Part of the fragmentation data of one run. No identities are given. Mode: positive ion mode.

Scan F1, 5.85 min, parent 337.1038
productMz <- c(337.1037, 268.1247, 287.0571, 294.9946, 263.0445, 201.1613, 266.9661, 313.0956, 331.0022, 187.0229, 268.9527, 290.9167, 195.9897, 330.1945)
height <- c(100, 11, 10, 10, 10, 9, 9, 7, 7, 7, 7, 7, 6, 6)

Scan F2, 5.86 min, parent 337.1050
productMz <- c(337.1061, 233.9113, 242.1479, 243.0921, 279.0410, 97.0630, 244.9975, 283.9850, 220.8651, 316.9987, 286.8027, 303.0410, 173.0793, 295.0078)
height <- c(100, 12, 11, 11, 10, 9, 9, 9, 9, 9, 8, 8, 7, 7)

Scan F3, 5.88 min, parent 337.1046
productMz <- c(337.1069, 308.9165, 276.9336, 150.9945, 311.1525, 294.1476, 273.0410, 309.0136, 180.0178, 224.9041, 230.9244, 280.9758, 286.9255, 208.9094)
height <- c(100, 15, 14, 12, 11, 11, 10, 10, 10, 9, 9, 8, 8, 8)

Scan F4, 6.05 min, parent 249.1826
productMz <- c(249.1806, 170.0358, 214.9604, 226.1672, 228.8948, 158.0140, 177.0221, 151.1535, 191.1796, 175.0520, 178.0974, 211.0057, 239.1021, 194.9393)
height <- c(100, 14, 14, 13, 13, 12, 12, 12, 12, 11, 11, 11, 11, 11)

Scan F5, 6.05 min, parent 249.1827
productMz <- c(249.1809, 149.1422, 174.0099, 225.9721, 196.0084, 207.0208, 201.0772, 207.0661, 219.2094, 222.9670, 179.0105, 191.1771, 185.9268, 98.9579)
height <- c(100, 11, 7, 7, 6, 6, 6, 6, 6, 6, 6, 6, 5, 5)

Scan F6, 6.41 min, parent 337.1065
productMz <- c(337.1036, 299.9753, 163.0746, 176.9813, 177.0116, 255.9909, 301.9338, 314.9619, 132.8899, 319.0539, 326.0178, 175.0364, 176.0180, 189.0195)
height <- c(100, 12, 11, 10, 10, 10, 10, 9, 8, 8, 8, 8, 7, 7)

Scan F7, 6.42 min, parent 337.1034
productMz <- c(337.1060, 235.0326, 245.9857, 314.1671, 315.0054, 321.9201, 273.0576, 141.0070, 269.9209, 272.0045, 242.1446, 283.1567, 327.0767, 254.8727)
height <- c(100, 11, 9, 8, 8, 8, 7, 7, 7, 6, 6, 6, 6, 5)

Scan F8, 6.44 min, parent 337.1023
productMz <- c(337.1049, 207.0412, 313.1769, 314.9904, 172.9393, 278.0031, 311.1881, 151.9837, 243.0329, 268.8713, 299.9488, 306.0751, 270.8548, 189.8651)
height <- c(100, 9, 8, 8, 8, 8, 7, 6, 6, 6, 6, 5, 5, 5)

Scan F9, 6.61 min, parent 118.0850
productMz <- c(118.0839, 113.9615, 76.9329)
height <- c(100, 7, 4)

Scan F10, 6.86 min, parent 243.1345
productMz <- c(243.1372, 190.9858, 176.9851, 215.0747, 197.0147, 192.0199, 206.9594, 218.0009, 81.0667, 186.0075, 240.0866, 160.1004, 210.9881, 165.9540)
height <- c(100, 16, 14, 14, 13, 12, 12, 10, 10, 10, 10, 10, 10, 9)

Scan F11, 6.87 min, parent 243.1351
productMz <- c(243.1344, 221.0707, 153.1194, 159.0320, 97.0225, 136.9950, 162.0077, 176.0243, 195.9527, 146.0404, 200.9238, 193.1089, 84.9564, 232.0474)
height <- c(100, 10, 9, 9, 8, 8, 8, 8, 8, 8, 8, 8, 7, 7)

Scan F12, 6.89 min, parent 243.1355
productMz <- c(243.1350, 221.1211, 234.0379, 102.0517, 237.0255, 201.0756, 230.0781, 80.9498, 160.9503, 167.9400, 169.0845, 222.0007, 208.9615, 203.0243)
height <- c(100, 14, 13, 12, 11, 11, 10, 10, 10, 10, 10, 10, 9, 9)

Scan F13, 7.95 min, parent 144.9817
productMz <- c(121.9633, 144.9807, 123.9725, 85.0443, 104.0406, 97.9923, 123.9915, 131.9604, 120.9757, 122.0174, 84.9580, 132.9751, 120.9671)
height <- c(100, 60, 13, 11, 9, 9, 8, 8, 7, 7, 6, 5, 4)

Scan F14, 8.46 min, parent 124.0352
productMz <- c(124.0369, 82.9273)
height <- c(100, 26)

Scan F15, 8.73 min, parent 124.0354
productMz <- c(124.0859, 123.9631, 124.0349, 123.0679, 123.0866, 122.9657)
height <- c(100, 47, 39, 9, 9, 7)

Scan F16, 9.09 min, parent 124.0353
productMz <- c(124.0368, 84.9579)
height <- c(100, 27)

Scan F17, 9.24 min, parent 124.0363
productMz <- c(124.0855, 124.0362, 123.9626, 123.0985, 123.9404)
height <- c(100, 24, 17, 8, 4)

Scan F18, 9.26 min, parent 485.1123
productMz <- c(485.1175, 331.8581, 381.8590, 225.0550, 254.8257, 372.1559, 408.3707, 452.9080, 304.9803, 396.9444, 298.0843, 439.0118, 163.0042, 382.0115)
height <- c(100, 10, 9, 7, 7, 7, 7, 7, 6, 6, 6, 6, 5, 5)

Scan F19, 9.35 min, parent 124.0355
productMz <- c(124.0372, 101.9409, 100.9280)
height <- c(100, 25, 24)

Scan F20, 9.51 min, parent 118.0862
productMz <- c(118.0878, 103.0030, 102.9453, 87.0009)
height <- c(100, 10, 7, 7)

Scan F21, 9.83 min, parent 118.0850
productMz <- c(118.0858, 118.0325, 117.0857, 117.9636)
height <- c(100, 8, 6, 6)

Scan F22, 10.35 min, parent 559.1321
productMz <- c(559.1309, 267.0184, 259.0819, 359.0508, 255.8507, 137.0222, 279.9508, 377.0301, 446.0448, 225.0644, 301.0560, 80.9482, 239.8804, 336.3260)
height <- c(100, 5, 5, 5, 4, 4, 4, 4, 4, 4, 4, 3, 3, 3)

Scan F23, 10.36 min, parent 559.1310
productMz <- c(559.1339, 223.0632, 557.2839, 538.3914, 556.1857, 259.0994, 264.0360, 441.2877, 208.0317, 75.0420, 327.8849, 326.8254, 371.0772, 374.1026)
height <- c(100, 4, 3, 2, 2, 2, 2, 2, 2, 2, 2, 2, 2, 2)

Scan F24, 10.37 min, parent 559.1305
productMz <- c(559.1270, 517.7127, 357.0861, 226.9963, 351.2615, 170.0082, 479.7936, 228.0367, 525.7800, 227.0629, 355.0741, 356.2355, 424.8982, 270.9711)
height <- c(100, 6, 4, 4, 4, 4, 4, 4, 4, 4, 4, 4, 3, 3)

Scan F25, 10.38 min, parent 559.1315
productMz <- c(559.1333, 373.1026, 394.9125, 473.0305, 155.1040, 548.0140, 284.0465, 374.1061, 322.8720, 373.9225, 499.0620, 138.0647, 408.1532, 478.8639)
height <- c(100, 10, 9, 8, 8, 7, 7, 7, 6, 6, 6, 6, 4, 4)

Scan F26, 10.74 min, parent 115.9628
productMz <- c(115.9634, 92.9969, 82.9940, 81.9977, 92.9413, 104.0078, 101.0033, 74.9357, 92.0040, 104.0285)
height <- c(100, 53, 27, 23, 23, 22, 22, 16, 16, 5)

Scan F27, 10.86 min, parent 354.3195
productMz <- c(331.3049, 77.0013, 332.3032, 276.9710, 279.2013, 335.3023, 111.1139, 152.9406, 80.9946, 142.1697, 184.8825, 272.0923, 321.2534, 233.0350)
height <- c(100, 29, 22, 14, 12, 12, 11, 11, 9, 9, 9, 9, 9, 8)

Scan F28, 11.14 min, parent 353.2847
productMz <- c(331.2990, 353.2888, 313.2949, 131.0861, 137.0477, 185.0295, 307.0722, 314.2924, 329.0240, 117.0774, 107.0524, 97.0965, 313.7966, 223.0991)
height <- c(100, 29, 28, 24, 14, 14, 14, 14, 14, 13, 12, 11, 11, 11)

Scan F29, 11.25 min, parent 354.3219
productMz <- c(331.3014, 332.3029, 131.0900, 173.9951, 216.0056, 101.0460, 354.3237, 139.0358, 291.0847, 83.0858, 309.1829, 333.2988, 337.2875, 95.0144)
height <- c(100, 39, 28, 26, 24, 20, 17, 16, 14, 13, 13, 11, 11, 11)

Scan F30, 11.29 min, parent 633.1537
productMz <- c(633.1507, 225.0090, 504.2507, 190.0553, 371.8249, 568.8424, 297.0845, 523.1512, 358.0717, 149.0448, 242.9869, 206.1569, 301.0582, 447.1332)
height <- c(100, 6, 6, 6, 6, 6, 5, 5, 5, 5, 5, 5, 5, 4)

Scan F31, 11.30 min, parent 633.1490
productMz <- c(633.1525, 372.1059, 224.0567, 373.1019, 287.0115, 357.0617, 225.0551, 169.0529, 371.0930, 629.1993, 620.5345, 223.0605, 455.1186, 149.0424)
height <- c(100, 5, 4, 4, 4, 3, 3, 3, 3, 3, 2, 2, 2, 2)

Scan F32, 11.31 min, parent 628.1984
productMz <- c(355.0697, 225.0424, 223.0656, 281.0493, 371.1092, 213.1309, 373.1110, 85.1015, 299.0613, 359.0411, 341.0201, 357.0544, 356.0493, 91.0532)
height <- c(100, 92, 66, 49, 48, 44, 41, 37, 37, 35, 33, 33, 29, 28)

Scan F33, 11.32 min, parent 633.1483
productMz <- c(633.1492, 299.0657, 111.0834, 464.9977, 203.1494, 371.1025, 123.0437, 373.0985, 355.0912, 336.8538, 618.9187, 269.0041, 317.1173, 586.8249)
height <- c(100, 7, 4, 4, 4, 4, 4, 3, 3, 3, 3, 3, 3, 3)

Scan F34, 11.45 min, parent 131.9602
productMz <- c(121.9636, 131.9591)
height <- c(100, 17)

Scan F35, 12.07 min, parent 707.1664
productMz <- c(707.1672, 225.0401, 371.1070, 431.0875, 373.0891, 478.0930, 339.0423, 691.5403, 676.8872, 704.1357, 140.8934, 232.9558, 236.1420, 703.4493)
height <- c(100, 7, 5, 5, 4, 4, 4, 4, 4, 4, 3, 3, 3, 3)

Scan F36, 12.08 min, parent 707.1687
productMz <- c(707.1673, 373.1007, 225.0523, 431.0829, 371.1096, 432.0855, 606.7747, 300.0626, 346.0319, 704.4901, 181.0212, 449.1128, 263.8787, 299.0708)
height <- c(100, 5, 4, 4, 4, 3, 3, 3, 3, 3, 3, 3, 3, 3)

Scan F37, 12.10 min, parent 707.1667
productMz <- c(707.1671, 447.1196, 397.1723, 208.0312, 398.1728, 355.0724, 372.1125, 411.0844, 123.0362, 221.0816, 494.9330, 658.0706, 371.0949, 418.9993)
height <- c(100, 10, 7, 7, 7, 7, 7, 6, 5, 5, 5, 5, 5, 5)

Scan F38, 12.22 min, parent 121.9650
productMz <- c(121.9653, 97.9660)
height <- c(100, 3)

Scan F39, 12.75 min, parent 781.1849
productMz <- c(781.1895, 371.0927, 372.1019, 373.1034, 359.0272, 299.0605, 224.0664, 445.1212, 210.0081, 285.0047, 149.0400, 284.0222, 370.6814, 448.1213)
height <- c(100, 9, 7, 6, 5, 5, 4, 4, 3, 3, 3, 3, 3, 3)

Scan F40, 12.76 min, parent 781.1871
productMz <- c(781.1871, 371.1093, 373.1028, 445.1180, 223.0678, 225.0393, 372.0930, 297.0809, 431.0891, 301.0606, 447.1450, 282.0388, 360.0262, 361.0251)
height <- c(100, 8, 7, 4, 3, 3, 3, 3, 2, 2, 2, 2, 2, 2)

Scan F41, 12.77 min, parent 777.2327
productMz <- c(299.0652, 371.0993, 355.0701, 225.0418, 445.1221, 223.0598, 359.0217, 355.1069, 91.0564, 285.0071, 167.0547, 286.9910, 373.1045, 239.0973)
height <- c(100, 83, 82, 75, 55, 52, 45, 44, 38, 32, 28, 25, 24, 24)

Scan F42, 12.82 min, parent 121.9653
productMz <- c(121.9660, 117.9740, 103.9527)
height <- c(100, 2, 1)

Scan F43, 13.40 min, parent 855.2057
productMz <- c(855.2082, 371.1018, 372.1033, 299.0619, 356.0670, 286.0101, 447.1162, 429.0845, 373.0966, 357.0650, 446.1270, 285.0228, 301.0468, 359.0309)
height <- c(100, 18, 15, 12, 11, 10, 9, 8, 8, 7, 6, 6, 6, 5)

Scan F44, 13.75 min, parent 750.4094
productMz <- c(709.3823, 711.3751, 710.3840, 693.3476, 712.3720, 471.1556, 694.3553, 333.0726, 709.4582, 487.1859, 696.3675, 387.2149, 224.9931, 331.1443)
height <- c(100, 57, 50, 25, 19, 13, 9, 8, 8, 8, 7, 7, 6, 5)

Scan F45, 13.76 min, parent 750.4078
productMz <- c(709.3796, 711.3813, 710.3865, 712.3884, 693.3475, 695.3492, 696.3514, 505.1944, 473.1415, 235.0668, 489.1539, 653.3118, 331.1404, 299.0234)
height <- c(100, 49, 46, 16, 9, 5, 3, 3, 2, 2, 2, 2, 2, 2)

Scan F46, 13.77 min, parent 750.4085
productMz <- c(709.3802, 711.3784, 710.3868, 693.3499, 712.3794, 713.3799, 487.1824, 694.3528, 695.3550, 331.1428, 237.1029, 695.3950, 750.4138, 633.4254)
height <- c(100, 58, 43, 21, 15, 9, 5, 5, 4, 4, 3, 3, 3, 3)

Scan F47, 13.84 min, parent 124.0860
productMz <- c(124.0858, 83.0579)
height <- c(100, 1)

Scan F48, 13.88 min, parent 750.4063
productMz <- c(709.3834, 711.3835, 710.3840, 712.3783, 709.4468, 693.3436, 693.3842, 471.1416, 750.4111, 331.1436, 487.1809, 695.3691, 694.3052, 271.0769)
height <- c(100, 32, 29, 13, 8, 6, 5, 4, 4, 4, 4, 4, 3, 3)

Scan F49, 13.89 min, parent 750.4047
productMz <- c(709.3812, 711.3786, 710.3808, 693.3539, 712.3885, 694.3523, 471.1489, 695.3395, 331.1455, 215.9938, 219.0960, 505.2145, 711.2634, 712.3052)
height <- c(100, 58, 58, 18, 11, 10, 6, 6, 5, 5, 4, 4, 4, 4)

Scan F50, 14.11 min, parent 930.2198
productMz <- c(930.2222, 371.0967, 299.0591, 359.0198, 431.0948, 372.1075, 357.0652, 361.0269, 300.0561, 445.1128, 167.0566, 225.0448, 343.0085, 165.0840)
height <- c(100, 36, 23, 17, 15, 14, 14, 13, 12, 12, 11, 11, 10, 10)

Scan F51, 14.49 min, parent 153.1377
productMz <- c(153.1386, 136.0860)
height <- c(100, 5)

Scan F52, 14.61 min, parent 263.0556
productMz <- c(144.9799, 181.0029, 204.0161, 121.9654, 162.9917, 183.0006, 190.9997, 206.0191, 182.0051, 146.9794, 179.0087, 121.9827, 139.9772, 192.9997)
height <- c(100, 87, 55, 27, 27, 15, 15, 15, 14, 12, 12, 11, 11, 11)

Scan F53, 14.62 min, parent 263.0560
productMz <- c(181.0022, 204.0180, 144.9831, 121.9649, 162.9933, 191.0081, 263.0599, 183.0018, 206.0125, 123.9630, 173.2088, 123.0952, 148.9751, 164.9901)
height <- c(100, 55, 45, 35, 20, 17, 15, 15, 12, 11, 9, 8, 8, 8)

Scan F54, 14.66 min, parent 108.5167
productMz <- c(98.0128, 97.0085, 87.0038, 90.9465, 106.0116, 88.0055, 91.9371, 85.0525)
height <- c(100, 21, 9, 8, 5, 5, 4, 4)

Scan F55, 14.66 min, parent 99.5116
productMz <- c(97.0086, 88.0036, 98.0060, 89.0016, 74.9350)
height <- c(100, 30, 23, 11, 3)

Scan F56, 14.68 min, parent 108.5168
productMz <- c(98.0132, 87.0022, 96.0088, 97.0078, 89.0072, 82.9270, 98.9416, 106.0013, 80.9292, 100.9416, 91.0067, 80.9127, 88.0029)
height <- c(100, 79, 19, 16, 15, 13, 10, 8, 8, 8, 7, 6, 6)

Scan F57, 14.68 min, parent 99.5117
productMz <- c(97.0090, 88.0032, 98.0069, 89.0022, 79.0019, 87.0017, 96.0345, 83.9968, 94.9750)
height <- c(100, 53, 21, 15, 6, 4, 3, 2, 2)

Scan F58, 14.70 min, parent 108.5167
productMz <- c(87.0031, 96.0088, 86.0058, 77.9993, 98.0126, 95.0096, 105.0116, 81.9988, 106.0147, 88.0070, 95.9843, 107.0130, 90.9025, 97.0096)
height <- c(100, 54, 19, 16, 16, 15, 8, 4, 3, 3, 3, 3, 3, 3)

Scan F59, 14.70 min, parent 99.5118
productMz <- c(97.0084, 96.0096, 87.0045, 97.0288, 88.0032, 98.0082, 90.9842, 92.9486, 77.9991, 93.0008, 84.9925, 79.0008, 79.9967, 74.9350)
height <- c(100, 29, 29, 28, 21, 9, 7, 6, 6, 6, 5, 5, 5, 4)

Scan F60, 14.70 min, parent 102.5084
productMz <- c(88.0213, 97.0284, 79.0166, 91.0009, 91.9984, 100.0059, 99.0056, 100.0323, 90.0003, 82.9932, 81.9951, 101.0052, 84.9583, 92.9970)
height <- c(100, 39, 35, 33, 27, 16, 9, 8, 7, 7, 7, 7, 7, 4)

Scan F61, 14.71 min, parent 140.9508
productMz <- c(140.9508, 98.9745, 90.9474, 116.9814, 97.9682, 113.9638, 121.9644, 117.0272, 118.9436, 84.9594, 128.9518, 99.9489, 118.0348, 125.9583)
height <- c(100, 16, 15, 8, 7, 7, 6, 6, 5, 4, 4, 4, 4, 4)

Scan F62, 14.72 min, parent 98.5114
productMz <- c(87.0037, 96.0084, 97.0097, 88.0042, 77.9991, 86.0056, 83.0007, 87.1164, 95.9719, 92.9187)
height <- c(100, 82, 28, 19, 11, 4, 3, 3, 2, 2)

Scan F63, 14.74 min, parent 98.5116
productMz <- c(87.0038, 96.0085, 97.0082, 88.0042, 77.9974, 86.0065, 88.0218, 89.9655, 87.0558)
height <- c(100, 70, 19, 9, 5, 5, 4, 3, 2)

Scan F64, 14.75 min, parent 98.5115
productMz <- c(87.0038, 96.0087, 97.0091, 86.0056, 88.0047, 77.9983, 88.0240, 90.9468, 88.0461, 90.9878, 94.0103)
height <- c(100, 89, 10, 6, 5, 5, 4, 3, 2, 2, 2)

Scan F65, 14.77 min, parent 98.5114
productMz <- c(96.0085, 87.0025, 97.0094, 86.0079, 88.0026, 90.9479, 88.0229, 86.9798, 87.0582, 89.9593, 90.9644)
height <- c(100, 71, 14, 8, 7, 6, 3, 3, 3, 2, 2)

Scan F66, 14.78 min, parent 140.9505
productMz <- c(140.9500, 98.9760, 116.9688, 118.9431, 89.9397, 111.9717, 139.0365, 113.9610, 134.9960, 113.9765, 133.9789, 116.9094, 120.9439, 85.9448)
height <- c(100, 18, 10, 9, 7, 7, 7, 6, 5, 5, 5, 4, 4, 4)

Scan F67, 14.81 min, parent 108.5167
productMz <- c(87.0034, 96.0089, 86.0052, 97.0284, 77.9961, 95.0093, 98.0114, 106.0330, 105.0157, 93.0130, 87.0361, 100.0118, 97.8693, 104.0160)
height <- c(100, 83, 22, 12, 11, 10, 10, 7, 5, 5, 4, 4, 4, 4)

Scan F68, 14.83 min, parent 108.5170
productMz <- c(87.0036, 96.0081, 97.0270, 86.0059, 105.0132, 99.9450, 77.9988, 95.0085, 88.0167, 97.1284, 94.0204, 98.0117, 90.9470, 103.1415)
height <- c(100, 60, 20, 18, 15, 14, 9, 9, 7, 6, 6, 6, 5, 5)

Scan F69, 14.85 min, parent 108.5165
productMz <- c(87.0032, 96.0081, 77.9970, 106.0326, 95.0100, 97.0279, 86.0055, 90.9464, 105.0169, 99.9452, 87.0362, 97.9892)
height <- c(100, 33, 19, 12, 9, 9, 9, 6, 5, 4, 2, 2)

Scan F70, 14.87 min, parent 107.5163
productMz <- c(86.0053, 97.0282, 95.0107, 88.0255, 85.0086, 87.0036, 105.0133, 88.9298, 97.9893, 98.9703)
height <- c(100, 42, 41, 31, 26, 21, 17, 16, 16, 8)

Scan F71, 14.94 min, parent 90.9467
productMz <- c(87.0046, 88.0047, 89.0022, 88.0226, 75.9226)
height <- c(100, 76, 54, 23, 14)

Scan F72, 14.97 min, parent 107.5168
productMz <- c(87.0042, 96.0091, 95.0099, 90.9474, 99.9471, 86.0042, 77.9982, 97.9333, 89.9391)
height <- c(100, 44, 13, 13, 7, 6, 5, 2, 2)

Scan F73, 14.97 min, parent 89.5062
productMz <- c(87.0035, 77.9984, 88.0041, 79.0187, 86.0078, 85.0047, 86.0316)
height <- c(100, 17, 8, 4, 4, 3, 2)

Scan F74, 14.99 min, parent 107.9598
productMz <- c(87.0039, 96.0093, 99.9486, 90.9473, 78.0004, 86.0078, 81.9373, 100.9446, 77.0033, 80.0587, 97.9594, 98.0116, 74.9376, 89.9514)
height <- c(100, 47, 25, 13, 9, 8, 8, 6, 3, 3, 3, 3, 2, 2)

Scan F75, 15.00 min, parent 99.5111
productMz <- c(87.0039, 96.0091, 90.9472, 86.0050, 98.0035, 77.9984, 80.9309)
height <- c(100, 39, 28, 6, 6, 5, 3)

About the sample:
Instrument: maXis 4G
Run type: blank
Project: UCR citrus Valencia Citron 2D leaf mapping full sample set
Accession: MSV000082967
